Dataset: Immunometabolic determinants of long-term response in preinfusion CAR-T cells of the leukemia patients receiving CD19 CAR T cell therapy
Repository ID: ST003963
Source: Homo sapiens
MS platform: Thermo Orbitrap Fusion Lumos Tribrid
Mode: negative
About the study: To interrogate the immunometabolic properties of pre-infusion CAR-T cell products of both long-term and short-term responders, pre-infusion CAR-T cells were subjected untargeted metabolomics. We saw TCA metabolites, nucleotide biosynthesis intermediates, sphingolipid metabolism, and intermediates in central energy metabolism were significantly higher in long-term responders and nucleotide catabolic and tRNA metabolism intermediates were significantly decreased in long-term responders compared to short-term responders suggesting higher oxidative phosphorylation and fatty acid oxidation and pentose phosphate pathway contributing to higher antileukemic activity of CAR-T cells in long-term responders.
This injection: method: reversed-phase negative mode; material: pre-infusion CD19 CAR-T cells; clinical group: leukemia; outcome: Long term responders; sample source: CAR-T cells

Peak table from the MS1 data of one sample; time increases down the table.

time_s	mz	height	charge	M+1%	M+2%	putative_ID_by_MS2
2	308.8641	1.4e6	1	5	-
2	408.7891	9.8e5	1	12	10
2	552.7244	4.7e5	1	58	-
2	353.8494	3.9e5	-	-	-
3	336.8592	4.9e6	1	9	-
3	190.9288	4.7e6	1	2	-
3	146.9388	3.0e6	1	2	1
3	554.7195	1.8e6	1	18	24
3	482.7897	1.8e6	1	16	26
3	334.8638	6.7e5	-	-	-
3	102.9489	5.6e5	-	-	-
3	187.9292	5.5e5	-	-	-
3	333.8596	4.0e5	-	-	-
3	480.7944	3.5e5	-	-	-
3	123.9466	4.6e5	-	-	-
3	188.9132	4.2e5	-	-	-
12	202.0900	6.3e5	-	-	-
12	202.0645	5.8e5	-	-	-
12	202.0932	3.7e5	-	-	-
13	453.7869	4.6e5	1	13	27
13	307.8562	1.3e6	-	-	-
13	498.7844	3.6e5	-	-	-
17	134.0474	2.1e6	-	-	-	Adenine, C5H5N5 [M-H]-
23	202.0644	5.9e5	-	-	-
23	202.0900	4.5e5	-	-	-
23	202.0611	3.6e5	-	-	-
23	202.0932	3.4e5	-	-	-
27	225.8974	8.8e5	-	-	-
38	144.9236	4.5e5	1	10	-
41	116.9286	5.6e6	1	0	3
41	235.9261	4.5e6	1	4	2
41	207.9306	1.9e6	1	3	-
41	145.9310	1.3e6	1	3	1
41	352.8537	1.1e6	1	8	2
41	117.9287	6.8e5	1	8	-
41	261.8509	5.8e5	1	12	4
41	215.8685	4.5e5	-	-	-
41	129.9365	4.0e5	-	-	-
44	173.9263	4.8e5	-	-	-
48	115.9208	5.0e5	-	-	-
49	272.9589	2.4e6	1	27	26
49	275.9059	1.2e6	1	15	11
49	288.9365	9.2e5	1	15	12
49	389.8865	3.8e5	1	31	29
49	386.9393	3.8e5	1	34	35
49	402.9167	3.6e5	-	-	-
49	158.9787	4.6e6	1	11	13
49	174.9562	1.6e6	1	3	-
49	130.9837	1.0e6	1	2	15
49	178.9780	3.4e5	-	-	-
50	226.9661	1.4e6	1	12	14
51	362.9414	2.3e6	1	17	13
51	294.9536	1.3e6	1	14	-
51	566.9038	9.5e5	1	22	15
51	430.9288	9.0e5	-	-	-
51	498.9165	8.4e5	-	-	-
51	634.8916	7.9e5	-	-	-
51	439.8890	7.1e5	1	10	-
51	371.9013	6.2e5	-	-	-
51	394.8913	6.1e5	-	-	-
51	702.8793	6.1e5	-	-	-
51	507.8764	5.5e5	-	-	-
51	365.8883	4.9e5	-	-	-
51	582.8809	4.2e5	-	-	-
51	342.8733	3.8e5	-	-	-
51	410.8609	3.7e5	-	-	-
51	378.9187	3.6e5	-	-	-
51	514.8937	3.6e5	-	-	-
51	770.8668	3.6e5	-	-	-
51	446.9054	3.4e5	-	-	-
51	478.8487	3.4e5	-	-	-
53	178.2905	4.8e5	-	-	-
54	656.8866	2.2e7	1	10	4
54	724.8741	2.0e7	1	12	4
54	792.8617	1.6e7	1	15	4
54	860.8491	1.1e7	1	14	-
54	928.8369	7.1e6	1	16	3
54	758.8679	6.6e6	1	10	-
54	202.0894	6.5e6	-	-	-
54	826.8559	5.7e6	-	-	-
54	996.8245	5.4e6	1	16	-
54	690.8805	4.7e6	-	-	-
54	894.8433	4.1e6	1	12	-
54	740.8482	4.1e6	1	13	10
54	1064.8125	3.8e6	1	19	-
54	962.8306	3.3e6	-	-	-
54	589.9023	3.1e6	-	-	-
54	1132.8005	3.1e6	1	23	-
54	800.8490	3.0e6	-	-	-
54	202.0581	3.0e6	-	-	-
54	834.8433	2.7e6	-	-	-
54	902.8306	2.7e6	-	-	-
54	766.8552	2.6e6	1	25	-
54	1030.8178	2.4e6	-	-	-
54	1200.7875	2.1e6	1	27	-
54	698.8681	2.1e6	-	-	-
54	1004.8115	2.0e6	-	-	-
54	759.3699	1.8e6	-	-	-
54	1098.8050	1.8e6	1	17	-
54	1038.8055	1.8e6	-	-	-
54	793.3638	1.7e6	2	133	-
54	202.0501	1.7e6	-	-	-
54	1072.7994	1.6e6	-	-	-
54	827.3576	1.6e6	-	-	-
54	1166.7932	1.6e6	-	-	-
54	725.3762	1.6e6	-	-	-
54	1268.7753	1.6e6	-	-	-
54	202.1025	1.6e6	-	-	-
54	1174.7808	1.3e6	-	-	-
54	1140.7873	1.3e6	-	-	-
54	691.3822	1.3e6	-	-	-
54	929.3387	1.2e6	2	97	-
54	895.3450	1.2e6	-	-	-
54	963.3323	1.1e6	-	-	-
54	997.3263	1.1e6	2	77	-
54	1208.7739	1.1e6	-	-	-
54	767.3568	1.0e6	2	63	-
54	1031.3198	9.8e5	-	-	-
54	664.8736	9.3e5	-	-	-
54	116.9287	9.1e5	-	-	-
54	1216.7615	8.4e5	-	-	-
54	1065.3143	8.3e5	2	85	-
54	1336.7630	8.2e5	-	-	-
54	1005.3144	8.2e5	-	-	-
54	1310.7544	8.1e5	-	-	-
54	733.3633	7.9e5	2	79	-
54	835.3449	7.8e5	-	-	-
54	842.8292	7.8e5	1	31	-
54	937.3258	7.8e5	2	81	-
54	1024.8128	7.7e5	-	-	-
54	903.3323	7.7e5	-	-	-
54	1138.1254	7.6e5	-	-	-
54	622.8928	7.6e5	-	-	-
54	1167.2960	7.5e5	-	-	-
54	774.8420	7.5e5	1	39	-
54	657.3883	7.5e5	-	-	-
54	1046.7931	7.4e5	1	72	-
54	801.3508	7.4e5	-	-	-
54	1133.3024	7.1e5	2	100	-
54	1404.7507	6.7e5	-	-	-
54	1182.7680	6.6e5	-	-	-
54	1378.7439	6.5e5	-	-	-
54	978.8046	6.4e5	-	-	-
54	1370.7540	6.0e5	-	-	-
54	1412.7389	5.7e5	-	-	-
54	1141.2893	5.6e5	-	-	-
54	1206.1129	5.6e5	-	-	-
54	809.8393	5.6e5	1	59	-
54	1446.7319	5.6e5	-	-	-
54	1070.1378	5.5e5	-	-	-
54	605.8766	5.3e5	-	-	-
54	1311.2571	5.2e5	-	-	-
54	1093.1347	5.1e5	-	-	-
54	1269.2768	4.6e5	-	-	-
54	1114.7811	4.6e5	-	-	-
54	1296.7642	4.6e5	-	-	-
54	1352.7381	4.5e5	-	-	-
54	1303.2718	4.4e5	-	-	-
54	1133.1342	4.4e5	-	-	-
54	1387.7482	4.2e5	-	-	-
54	1206.4470	4.2e5	-	-	-
54	1107.7938	4.1e5	-	-	-
54	1438.7441	4.0e5	-	-	-
54	945.8140	4.0e5	-	-	-
54	1297.0968	3.8e5	-	-	-
54	1013.8003	3.3e5	-	-	-
55	314.9329	5.6e5	-	-	-
55	588.8986	2.9e7	-	-	-
55	520.9110	2.9e7	1	9	3
55	452.9236	2.9e7	1	8	3
55	248.9608	2.9e7	1	4	2
55	316.9484	2.8e7	1	6	3
55	112.9858	2.6e7	1	2	1
55	384.9361	2.3e7	1	7	3
55	180.9735	6.2e6	-	-	-
55	604.8729	3.9e6	-	-	-
55	536.8852	3.9e6	-	-	-
55	672.8606	3.6e6	1	12	11
55	468.8975	3.0e6	-	-	-
55	808.8358	3.0e6	-	-	-
55	202.0963	2.7e6	-	-	-
55	732.8616	2.5e6	-	-	-
55	868.8362	2.3e6	1	20	-
55	876.8233	2.2e6	-	-	-
55	936.8244	2.2e6	-	-	-
55	970.8176	1.9e6	-	-	-
55	202.1057	1.7e6	-	-	-
55	1012.7986	1.5e6	-	-	-
55	400.9099	1.4e6	-	-	-
55	1106.7937	1.4e6	-	-	-
55	861.3512	1.3e6	-	-	-
55	590.9035	1.2e6	-	-	-
55	1080.7863	1.1e6	-	-	-
55	1302.7675	1.0e6	-	-	-
55	332.9225	1.0e6	-	-	-
55	1148.7731	8.0e5	-	-	-
55	910.8173	8.0e5	-	-	-
55	178.2938	7.6e5	-	-	-
55	869.3383	6.7e5	2	66	-
55	827.8581	6.5e5	-	-	-
